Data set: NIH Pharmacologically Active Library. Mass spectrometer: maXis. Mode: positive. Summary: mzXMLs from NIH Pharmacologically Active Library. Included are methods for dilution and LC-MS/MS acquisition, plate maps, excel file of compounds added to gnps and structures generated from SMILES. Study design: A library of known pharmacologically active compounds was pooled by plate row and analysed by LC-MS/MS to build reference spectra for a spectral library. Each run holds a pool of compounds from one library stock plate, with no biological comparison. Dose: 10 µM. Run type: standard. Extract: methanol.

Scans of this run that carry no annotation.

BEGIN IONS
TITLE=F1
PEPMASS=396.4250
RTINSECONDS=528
130.126 23
196.169 23
231.210 21
240.186 25
260.121 20
284.297 45
325.167 19
340.350 46
394.351 33
396.424 100
END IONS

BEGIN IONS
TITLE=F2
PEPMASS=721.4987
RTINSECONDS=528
193.079 41
221.088 58
249.078 47
266.072 45
268.084 51
285.100 72
537.386 50
634.898 40
719.455 100
719.493 65
END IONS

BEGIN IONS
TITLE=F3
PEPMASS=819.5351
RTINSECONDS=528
259.103 40
277.114 36
305.095 43
323.110 73
590.368 34
649.387 34
759.502 60
816.550 55
817.567 77
819.529 100
END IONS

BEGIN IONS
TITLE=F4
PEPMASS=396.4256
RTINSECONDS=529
49.987 63
134.053 73
154.163 64
186.186 64
224.147 100
294.162 75
298.293 63
340.362 87
351.265 60
389.817 65
END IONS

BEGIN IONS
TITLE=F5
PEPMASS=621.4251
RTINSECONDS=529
224.946 29
240.959 100
242.957 81
409.144 55
410.147 31
411.143 36
577.336 56
578.336 33
579.334 40
621.417 90
END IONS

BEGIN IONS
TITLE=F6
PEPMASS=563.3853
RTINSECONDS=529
229.105 63
281.295 75
282.276 66
310.308 71
351.284 75
387.239 70
516.357 75
521.362 75
561.367 68
561.401 100
END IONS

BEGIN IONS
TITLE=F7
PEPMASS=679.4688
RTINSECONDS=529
120.053 22
229.129 24
251.135 22
537.398 26
539.865 22
666.453 24
676.513 23
677.444 65
677.495 39
679.459 100
END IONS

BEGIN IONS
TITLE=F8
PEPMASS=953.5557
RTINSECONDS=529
107.047 30
147.079 24
149.060 31
163.113 100
205.120 24
563.239 43
619.290 37
731.412 25
732.419 30
738.551 24
END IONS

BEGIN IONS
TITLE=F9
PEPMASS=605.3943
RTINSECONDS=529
72.974 42
435.256 51
440.203 45
469.311 42
515.308 47
537.395 100
538.391 53
603.311 50
603.393 91
603.408 45
END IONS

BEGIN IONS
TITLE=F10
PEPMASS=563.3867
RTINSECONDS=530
180.094 28
204.180 26
240.272 24
246.185 24
329.316 25
435.467 24
478.525 27
560.391 28
561.366 49
561.417 100
END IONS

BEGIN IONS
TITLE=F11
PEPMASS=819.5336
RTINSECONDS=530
213.086 43
259.094 45
277.107 40
283.122 100
287.099 48
316.153 44
645.407 46
759.502 64
816.568 58
817.566 47
END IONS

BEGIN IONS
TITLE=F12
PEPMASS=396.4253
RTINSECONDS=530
146.099 26
158.159 29
180.171 33
184.114 31
203.109 29
284.290 27
285.303 29
340.354 41
341.359 26
396.421 100
END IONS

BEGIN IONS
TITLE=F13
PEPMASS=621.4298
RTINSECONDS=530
168.942 21
224.960 18
240.957 100
241.962 24
242.956 46
409.141 36
413.159 16
577.335 33
578.337 36
579.335 51
END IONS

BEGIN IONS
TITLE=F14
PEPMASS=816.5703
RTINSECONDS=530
215.114 63
231.102 54
243.094 54
287.098 67
305.110 65
323.116 59
532.293 67
756.527 54
759.500 73
814.565 100
END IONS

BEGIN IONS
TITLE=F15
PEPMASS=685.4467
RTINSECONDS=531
123.088 51
133.089 54
226.135 49
448.994 55
513.240 53
537.394 64
541.465 55
630.398 51
683.435 100
683.942 53
END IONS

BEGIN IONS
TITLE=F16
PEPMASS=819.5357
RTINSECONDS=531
265.100 40
277.105 42
287.087 60
293.163 43
305.101 62
306.102 40
532.291 47
759.503 100
816.558 97
817.560 49
END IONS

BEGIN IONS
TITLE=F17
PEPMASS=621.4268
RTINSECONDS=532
107.049 23
111.918 16
168.933 18
240.957 43
242.947 28
578.341 19
579.330 28
581.354 18
619.399 26
621.423 100
END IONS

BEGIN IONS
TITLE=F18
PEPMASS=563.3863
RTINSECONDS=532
125.136 36
235.008 42
282.292 32
309.342 32
405.208 36
519.345 33
553.353 40
560.387 40
561.308 36
561.381 100
END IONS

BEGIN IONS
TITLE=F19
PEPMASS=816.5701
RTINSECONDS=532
215.099 45
259.098 59
287.091 51
305.100 34
316.150 41
323.111 69
756.527 55
814.553 68
815.058 44
816.560 100
END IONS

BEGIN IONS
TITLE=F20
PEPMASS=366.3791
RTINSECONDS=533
97.072 64
107.087 100
125.092 74
135.119 64
144.087 67
149.134 62
150.112 65
159.124 72
205.197 59
264.136 60
END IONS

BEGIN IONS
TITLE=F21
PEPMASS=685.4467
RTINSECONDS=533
90.975 34
176.068 32
213.141 34
291.183 32
347.152 46
454.982 32
578.905 35
682.478 36
682.777 48
683.436 100
END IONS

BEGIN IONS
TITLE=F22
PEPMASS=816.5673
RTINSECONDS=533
150.120 53
203.107 60
244.167 56
277.108 84
305.101 53
323.108 100
535.245 50
756.542 51
759.499 71
814.554 72
END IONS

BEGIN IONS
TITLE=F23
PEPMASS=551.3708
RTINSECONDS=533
151.123 60
183.063 63
270.180 51
298.341 73
346.288 94
402.920 67
464.348 100
511.367 56
548.369 60
549.157 49
END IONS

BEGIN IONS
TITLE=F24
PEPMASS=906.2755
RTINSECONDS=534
221.085 85
239.088 83
281.043 46
299.068 50
341.016 46
355.070 70
359.029 100
415.042 46
429.092 49
430.087 82
END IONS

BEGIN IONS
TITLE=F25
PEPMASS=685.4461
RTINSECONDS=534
133.096 86
208.032 84
298.293 81
329.080 92
440.202 89
497.267 100
524.397 84
553.342 90
621.417 89
662.758 90
END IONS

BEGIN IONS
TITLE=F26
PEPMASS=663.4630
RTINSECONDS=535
251.047 24
327.081 34
383.140 52
439.201 85
495.264 100
496.277 53
551.329 67
552.334 50
607.399 41
608.394 23
END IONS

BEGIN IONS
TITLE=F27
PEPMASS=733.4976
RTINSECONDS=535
117.090 61
133.082 59
189.092 88
233.077 88
235.099 98
279.087 100
567.981 57
621.352 63
674.471 68
730.527 77
END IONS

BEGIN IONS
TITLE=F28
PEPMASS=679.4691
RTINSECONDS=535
383.140 36
439.203 86
440.203 53
495.265 54
496.271 45
551.322 100
607.385 63
608.389 32
677.444 35
679.463 88
END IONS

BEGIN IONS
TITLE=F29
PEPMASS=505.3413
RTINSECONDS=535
122.026 65
213.129 68
233.196 73
248.141 92
314.304 76
317.154 68
394.344 89
428.419 69
440.324 100
503.329 92
END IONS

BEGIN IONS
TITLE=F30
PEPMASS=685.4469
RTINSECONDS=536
139.076 52
158.969 70
328.093 69
415.922 51
439.207 66
440.204 63
496.276 77
497.275 63
519.926 54
683.440 100
END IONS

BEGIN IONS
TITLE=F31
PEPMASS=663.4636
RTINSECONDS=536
327.075 22
328.096 14
383.141 62
384.147 17
439.202 47
440.205 19
495.267 100
496.269 42
551.326 29
552.330 21
END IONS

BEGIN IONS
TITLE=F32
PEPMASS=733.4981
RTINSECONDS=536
130.985 60
143.086 51
190.097 49
207.104 75
279.089 75
297.098 63
353.162 61
493.325 53
561.337 57
673.464 100
END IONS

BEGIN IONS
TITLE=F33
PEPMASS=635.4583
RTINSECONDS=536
155.078 34
180.102 37
206.044 36
226.951 28
523.316 33
524.351 28
581.632 32
581.930 27
633.411 49
633.446 100
END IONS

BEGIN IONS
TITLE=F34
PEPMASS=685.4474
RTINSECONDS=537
441.202 100
497.272 86
END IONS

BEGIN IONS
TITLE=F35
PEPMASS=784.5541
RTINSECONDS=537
107.073 7
122.097 100
123.097 20
124.088 13
439.199 6
495.259 11
551.329 5
607.388 5
608.386 3
END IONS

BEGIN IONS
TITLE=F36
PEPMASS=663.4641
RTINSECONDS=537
327.078 36
383.140 59
384.141 17
439.204 85
440.203 29
495.265 100
496.267 45
551.329 62
552.327 34
607.392 22
END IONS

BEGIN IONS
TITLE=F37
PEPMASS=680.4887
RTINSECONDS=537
327.078 14
383.141 25
439.201 56
440.206 17
495.266 100
496.268 35
551.325 61
552.326 14
607.388 33
608.391 17
END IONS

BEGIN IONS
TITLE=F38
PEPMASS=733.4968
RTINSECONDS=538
189.091 77
207.104 58
233.077 55
280.089 54
561.335 58
607.392 52
673.469 100
674.468 65
720.383 48
731.529 83
END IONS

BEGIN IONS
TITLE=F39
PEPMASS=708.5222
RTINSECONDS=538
383.140 34
439.200 90
440.205 43
495.265 77
496.267 43
551.329 100
552.330 35
607.388 60
608.394 35
663.449 29
END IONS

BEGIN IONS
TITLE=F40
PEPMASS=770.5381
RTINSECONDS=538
68.965 7
108.081 100
109.079 15
117.960 7
226.950 16
385.154 7
439.297 8
607.374 9
686.423 8
727.387 8
END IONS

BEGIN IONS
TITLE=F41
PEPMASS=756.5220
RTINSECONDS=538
92.049 17
94.066 100
95.073 29
209.020 17
279.088 16
424.252 22
685.436 65
686.404 55
686.444 38
687.490 20
END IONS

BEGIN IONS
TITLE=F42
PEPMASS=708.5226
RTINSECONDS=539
383.141 22
439.206 100
440.208 22
495.266 95
496.270 42
551.328 60
552.326 23
607.393 38
608.395 46
663.452 25
END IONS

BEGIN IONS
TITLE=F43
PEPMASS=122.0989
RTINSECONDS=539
91.048 30
94.067 38
106.038 28
106.065 27
106.083 34
107.074 100
108.077 29
108.898 17
120.075 7
120.094 35
END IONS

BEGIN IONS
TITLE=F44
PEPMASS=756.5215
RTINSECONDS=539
94.042 12
94.065 76
226.943 16
577.043 21
624.102 13
655.396 13
685.438 100
686.438 75
687.444 30
756.529 18
END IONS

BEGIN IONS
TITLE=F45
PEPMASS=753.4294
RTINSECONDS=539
94.066 40
139.037 9
423.208 8
685.438 100
686.437 42
687.441 16
711.376 9
750.507 11
751.166 7
751.486 8
END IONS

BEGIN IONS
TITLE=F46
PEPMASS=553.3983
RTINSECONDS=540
184.899 18
202.073 16
203.947 20
252.060 17
312.170 16
313.180 100
314.177 23
315.183 49
551.349 32
551.640 26
END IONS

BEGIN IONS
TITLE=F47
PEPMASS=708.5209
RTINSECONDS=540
383.138 37
439.203 59
495.266 100
496.270 30
551.327 62
552.330 37
607.394 37
608.397 49
663.459 16
705.505 13
END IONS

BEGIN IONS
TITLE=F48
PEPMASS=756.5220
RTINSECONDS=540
94.066 68
95.070 11
306.279 9
459.288 12
607.419 10
685.435 100
686.439 47
687.440 12
720.734 9
739.990 9
END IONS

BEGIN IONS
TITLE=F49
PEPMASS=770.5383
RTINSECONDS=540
106.070 7
108.082 100
109.079 10
158.968 12
219.171 9
226.952 10
362.930 8
383.139 12
495.267 7
685.433 9
END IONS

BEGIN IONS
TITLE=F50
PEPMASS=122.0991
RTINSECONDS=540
92.053 31
94.067 15
104.965 16
106.064 100
107.072 29
END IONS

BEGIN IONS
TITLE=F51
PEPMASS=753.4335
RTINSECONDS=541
94.066 29
395.915 6
440.224 6
553.375 6
553.402 6
685.434 100
686.441 58
687.436 16
709.371 11
751.477 8
END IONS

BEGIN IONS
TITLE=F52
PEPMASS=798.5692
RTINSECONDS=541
107.078 11
134.098 12
136.113 100
137.109 48
138.115 11
140.104 11
226.955 11
467.306 9
685.442 9
796.546 8
END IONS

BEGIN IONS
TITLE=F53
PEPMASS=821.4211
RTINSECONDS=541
157.082 8
158.096 34
159.102 9
161.108 18
162.128 17
287.088 7
685.435 100
686.433 32
687.443 13
819.500 10
END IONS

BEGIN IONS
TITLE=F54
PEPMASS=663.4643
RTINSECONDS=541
327.078 47
383.140 66
384.145 25
439.203 94
440.205 24
495.265 100
496.268 39
551.326 34
552.328 14
607.388 10
END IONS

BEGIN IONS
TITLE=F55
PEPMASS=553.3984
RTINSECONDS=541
263.198 10
264.203 7
312.172 12
313.181 100
314.185 36
315.177 13
316.180 8
333.190 7
465.240 7
510.327 6
END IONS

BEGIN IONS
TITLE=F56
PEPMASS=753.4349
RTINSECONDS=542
94.065 30
270.985 7
313.182 9
384.162 6
495.259 12
685.434 100
686.436 66
687.432 11
688.433 6
751.495 7
END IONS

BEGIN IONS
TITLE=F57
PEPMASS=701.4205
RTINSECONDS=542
158.971 48
226.948 100
474.329 45
654.422 47
686.466 49
697.468 46
698.468 59
698.989 86
699.477 61
699.572 45
END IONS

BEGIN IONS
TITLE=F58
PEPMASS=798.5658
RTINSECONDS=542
107.072 7
120.084 6
134.064 5
134.096 16
136.112 100
137.109 18
495.257 6
551.342 6
608.403 6
796.542 6
END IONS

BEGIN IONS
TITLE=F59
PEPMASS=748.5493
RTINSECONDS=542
199.908 28
255.121 30
395.198 26
395.242 26
440.223 26
503.302 26
679.469 28
680.477 28
685.432 100
748.538 48
END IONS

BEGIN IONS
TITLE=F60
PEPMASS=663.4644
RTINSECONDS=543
327.079 31
383.142 74
384.143 14
439.203 100
440.205 30
495.265 78
496.269 28
551.327 43
552.330 19
607.387 11
END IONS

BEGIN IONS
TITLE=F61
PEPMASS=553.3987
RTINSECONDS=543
128.961 18
263.196 24
264.202 22
312.169 17
313.181 100
314.184 20
315.182 19
550.620 20
551.359 15
551.635 17
END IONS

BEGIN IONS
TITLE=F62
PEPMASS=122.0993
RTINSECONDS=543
47.028 17
105.134 31
106.066 100
107.047 37
107.074 66
108.074 52
118.068 31
122.096 74
END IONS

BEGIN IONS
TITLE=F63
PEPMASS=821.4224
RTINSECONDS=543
143.087 10
158.098 62
159.100 14
161.107 39
162.126 34
164.143 18
685.436 100
686.439 73
687.437 11
819.743 10
END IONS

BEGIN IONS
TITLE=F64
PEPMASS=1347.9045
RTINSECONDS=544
685.435 100
686.437 43
687.444 12
688.456 4
END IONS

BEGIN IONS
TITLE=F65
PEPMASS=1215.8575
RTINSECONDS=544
191.035 16
226.948 21
284.835 17
313.181 93
537.923 16
551.332 18
553.389 100
554.388 41
555.396 17
685.441 22
END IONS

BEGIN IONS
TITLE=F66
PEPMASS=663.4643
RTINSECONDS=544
327.078 47
328.082 13
383.141 89
384.144 17
439.203 100
440.208 28
495.266 92
496.269 34
551.329 32
552.324 18
END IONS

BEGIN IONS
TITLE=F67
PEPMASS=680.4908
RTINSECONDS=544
327.078 10
383.141 41
439.203 73
440.207 22
495.266 100
496.269 25
551.328 65
552.330 28
607.390 47
608.392 21
END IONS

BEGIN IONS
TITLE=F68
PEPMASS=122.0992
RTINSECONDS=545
93.054 19
94.067 21
103.952 11
106.066 62
106.122 7
107.073 100
END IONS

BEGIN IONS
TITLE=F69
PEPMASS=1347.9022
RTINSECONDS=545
685.434 100
686.437 44
687.439 13
END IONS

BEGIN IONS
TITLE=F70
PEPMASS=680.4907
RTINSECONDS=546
327.077 12
383.141 37
384.144 9
439.205 97
440.206 23
495.267 100
496.271 40
551.330 40
552.333 17
607.393 30
END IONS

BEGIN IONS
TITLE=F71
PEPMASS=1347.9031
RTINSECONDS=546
685.436 100
686.439 56
687.438 12
688.443 4
END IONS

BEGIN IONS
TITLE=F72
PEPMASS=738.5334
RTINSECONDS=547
129.985 51
233.085 63
394.372 48
401.188 53
409.277 55
496.312 51
525.861 47
552.338 45
685.441 100
736.477 48
END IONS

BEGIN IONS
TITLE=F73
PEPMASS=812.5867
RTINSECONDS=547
147.091 27
148.110 59
150.128 100
226.957 19
438.097 16
482.321 13
666.304 15
685.405 24
685.445 17
686.457 14
END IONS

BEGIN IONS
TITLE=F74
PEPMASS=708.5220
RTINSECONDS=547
383.143 37
439.204 75
495.266 100
496.272 35
551.333 78
552.332 28
607.392 50
608.394 22
663.453 23
664.453 13
END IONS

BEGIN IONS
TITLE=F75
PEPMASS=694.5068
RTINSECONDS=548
156.089 36
224.943 40
383.185 40
439.204 54
495.267 100
496.275 44
551.323 92
552.331 49
608.399 50
692.414 36
END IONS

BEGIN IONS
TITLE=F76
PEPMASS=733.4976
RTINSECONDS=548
207.103 35
279.085 100
297.095 36
439.202 34
495.269 34
551.313 33
648.424 40
688.445 54
689.430 35
691.385 50
END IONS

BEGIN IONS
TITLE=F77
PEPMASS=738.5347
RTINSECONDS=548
135.004 84
193.087 100
193.165 96
207.106 84
238.149 88
262.857 96
350.717 89
401.260 86
409.265 95
561.375 91
END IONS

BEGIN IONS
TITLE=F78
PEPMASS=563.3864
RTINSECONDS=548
121.093 78
158.966 55
236.154 58
252.873 64
310.320 68
349.198 57
506.424 74
538.940 58
542.652 62
561.403 100
END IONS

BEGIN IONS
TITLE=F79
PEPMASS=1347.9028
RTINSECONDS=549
685.438 100
686.439 46
687.444 10
END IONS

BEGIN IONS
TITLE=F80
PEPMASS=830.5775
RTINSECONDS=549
158.971 52
172.108 43
173.079 67
226.953 43
282.156 38
613.445 36
685.445 43
756.497 30
828.547 40
830.573 100
END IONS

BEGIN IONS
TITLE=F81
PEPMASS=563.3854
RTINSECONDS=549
133.970 21
182.087 24
185.896 24
253.047 19
295.122 20
484.387 22
493.236 26
561.399 58
561.865 19
563.378 100
END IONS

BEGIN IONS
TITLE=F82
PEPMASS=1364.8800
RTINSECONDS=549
504.858 11
532.317 10
663.448 16
664.464 12
685.432 19
701.296 12
701.410 100
702.416 30
703.414 44
704.400 10
END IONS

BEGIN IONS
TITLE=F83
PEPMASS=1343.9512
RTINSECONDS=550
495.267 4
551.330 4
607.390 4
608.394 4
663.453 10
664.456 6
685.436 100
686.439 42
687.439 8
END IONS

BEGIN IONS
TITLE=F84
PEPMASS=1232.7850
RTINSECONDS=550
378.911 63
567.451 54
569.383 66
685.430 100
687.430 63
1129.665 52
1157.711 78
1158.652 57
1158.719 81
1159.672 55
END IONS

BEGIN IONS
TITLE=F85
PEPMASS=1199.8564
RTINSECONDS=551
221.085 8
226.955 10
369.211 10
537.394 100
538.398 45
539.406 11
684.084 9
685.440 57
686.439 28
701.406 9
END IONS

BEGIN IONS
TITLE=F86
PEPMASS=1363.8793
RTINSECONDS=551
187.078 13
226.955 11
238.893 12
607.388 13
663.443 18
685.425 12
685.477 14
701.409 100
702.407 94
703.409 29
END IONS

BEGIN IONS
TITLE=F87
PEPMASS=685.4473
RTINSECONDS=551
385.140 61
439.205 66
440.210 69
441.211 55
496.268 82
497.273 100
553.345 59
END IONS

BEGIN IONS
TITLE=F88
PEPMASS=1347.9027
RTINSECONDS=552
664.456 3
685.436 100
686.437 41
687.439 10
END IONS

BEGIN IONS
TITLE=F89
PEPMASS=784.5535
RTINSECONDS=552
107.071 12
122.097 100
123.093 12
123.114 11
124.091 19
495.261 15
496.269 11
551.336 9
685.432 11
686.425 8
END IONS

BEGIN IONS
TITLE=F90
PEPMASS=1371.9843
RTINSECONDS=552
251.062 13
448.308 16
551.328 44
607.389 20
608.387 26
663.450 100
664.463 61
689.696 13
708.500 27
709.525 22
END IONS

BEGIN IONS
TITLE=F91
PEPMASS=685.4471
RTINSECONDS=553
328.086 59
384.144 61
385.154 64
440.207 43
441.209 63
496.271 100
608.390 44
609.397 51
671.788 54
683.085 51
END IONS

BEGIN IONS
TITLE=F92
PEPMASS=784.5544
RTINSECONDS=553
89.867 13
107.070 22
122.097 100
123.097 33
124.090 24
439.219 18
495.272 13
551.329 21
685.441 24
686.443 18
END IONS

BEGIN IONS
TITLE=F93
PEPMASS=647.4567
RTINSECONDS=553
147.082 31
220.795 30
297.682 29
304.148 31
313.712 29
322.174 37
568.295 28
587.443 34
645.476 26
647.459 100
END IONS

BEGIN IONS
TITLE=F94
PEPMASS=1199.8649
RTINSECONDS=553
226.956 20
355.009 25
537.392 100
538.399 61
538.455 25
539.394 46
623.739 27
685.433 57
686.427 23
688.448 20
END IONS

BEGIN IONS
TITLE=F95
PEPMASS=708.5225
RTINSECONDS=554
196.102 19
257.230 18
406.780 19
439.196 100
495.267 65
551.320 77
552.326 20
607.387 81
608.392 51
663.446 21
END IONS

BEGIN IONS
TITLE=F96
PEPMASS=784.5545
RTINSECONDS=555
65.916 14
94.065 16
106.067 18
107.074 16
119.126 14
122.098 100
123.090 15
439.209 19
451.820 14
620.160 16
END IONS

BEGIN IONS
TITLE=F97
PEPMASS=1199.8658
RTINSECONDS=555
226.959 21
345.219 21
381.336 22
395.357 21
537.395 100
538.392 56
539.378 28
542.573 26
685.430 64
686.434 48
END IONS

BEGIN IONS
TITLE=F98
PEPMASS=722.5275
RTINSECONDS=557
220.937 19
234.947 14
288.935 21
432.267 15
439.197 16
495.264 19
682.923 15
685.430 100
686.435 45
712.651 15
END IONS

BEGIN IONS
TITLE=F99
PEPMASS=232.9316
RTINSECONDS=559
130.896 52
134.953 51
144.006 53
158.927 100
159.062 52
162.068 53
163.912 60
174.989 51
186.922 51
232.931 55
END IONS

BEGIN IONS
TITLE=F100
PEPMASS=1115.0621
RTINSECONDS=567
165.084 14
174.989 13
194.033 100
196.037 42
197.043 16
218.024 15
328.944 22
334.258 16
766.425 18
891.123 21
END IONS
